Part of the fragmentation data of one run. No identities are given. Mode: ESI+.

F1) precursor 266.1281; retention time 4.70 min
strong (>30%): 238.098 237.064 219.054 210.064 182.035 163.007 140.006
medium (5-30%): 247.153 238.069 208.998 203.058 201.042 191.035 183.036 173.083 161.049 155.012 154.004 145.087 144.983 126.010 89.021

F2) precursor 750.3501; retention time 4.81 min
strong (>30%): 750.356 747.419 695.296 657.789 635.267 613.282 583.224 577.483 541.209 537.258 519.262 435.207 433.219 409.250 394.208 373.198 313.181 291.203 253.163 233.052 211.078 168.085

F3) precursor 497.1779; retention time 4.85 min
strong (>30%): 497.182
medium (5-30%): 495.289 495.253 490.290 438.254 415.283 365.228 301.044 289.094 277.068 261.106 233.078 222.154 217.158 197.014
weak (<5%): 367.262 337.159 291.981 289.133 146.976 131.082 95.009

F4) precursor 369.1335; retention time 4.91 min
strong (>30%): 369.136 285.111 253.087 177.056 145.029
medium (5-30%): 351.230 277.108 245.080 225.090 219.068 213.165 193.062 179.003 178.054 177.011 176.083 161.055 151.077 151.042 149.061 117.033
weak (<5%): 175.077

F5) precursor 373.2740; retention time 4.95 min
strong (>30%): 373.271 355.260 309.258 149.058 145.102
medium (5-30%): 371.269 371.225 356.273 338.258 291.237 245.156 233.079 215.181 201.163 199.149 187.148 159.120 147.042 133.100 121.100 107.087 105.032

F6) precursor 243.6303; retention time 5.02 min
strong (>30%): 241.128 237.081 232.123 232.088 223.125 219.015 211.044 202.062 199.099 197.069 189.039 185.118 185.044 183.089 183.065 173.079 168.984 155.042 153.072 147.115 136.910 129.089

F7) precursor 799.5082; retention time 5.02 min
strong (>30%): 411.251
medium (5-30%): 799.509 797.306 437.191 413.268 412.255 389.271
weak (<5%): 630.738 445.199 438.206 429.259 406.301 391.281 389.167 371.259 354.371 353.243 325.256 215.022 193.129 159.080 89.060

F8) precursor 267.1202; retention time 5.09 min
strong (>30%): 267.119
medium (5-30%): 265.034 251.196 245.092 240.241 236.093 211.063 171.080 163.115 139.113 119.088 86.055 81.071
weak (<5%): 264.067 254.086 243.044 197.005 128.061

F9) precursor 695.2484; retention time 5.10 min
strong (>30%): 381.133 337.104
medium (5-30%): 693.318 533.715 437.186 382.130 337.269 337.224 262.109 105.071
weak (<5%): 692.274 599.266 549.371 383.135 379.240 335.215 322.186 233.082 184.071 137.051 94.980 80.020

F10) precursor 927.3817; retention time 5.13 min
strong (>30%): 927.387
medium (5-30%): 924.018 923.010 868.372 867.369 807.343 687.294 627.285 437.191
weak (<5%): 925.036 869.361 748.329 747.316 678.972 454.951 447.215 366.211 365.209 305.192 193.096 167.083 93.073

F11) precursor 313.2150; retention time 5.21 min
strong (>30%): 313.216 149.060
medium (5-30%): 193.121 105.034 95.086
weak (<5%): 311.128 295.228 293.192 279.239 277.220 271.169 231.138 213.150 201.093 183.075 175.119 155.106 150.061 143.085 137.130 105.069 85.102

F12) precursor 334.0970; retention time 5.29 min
strong (>30%): 149.060
medium (5-30%): 334.097 150.063 105.034
weak (<5%): 285.064 267.055 215.023 197.013 179.002 151.065 106.038

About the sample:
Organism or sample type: Homo sapiens
Mass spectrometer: maXis
Run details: material: feces
Project: Danone fermentation study
Tags: fecal, fermentation, fermented foods
Repository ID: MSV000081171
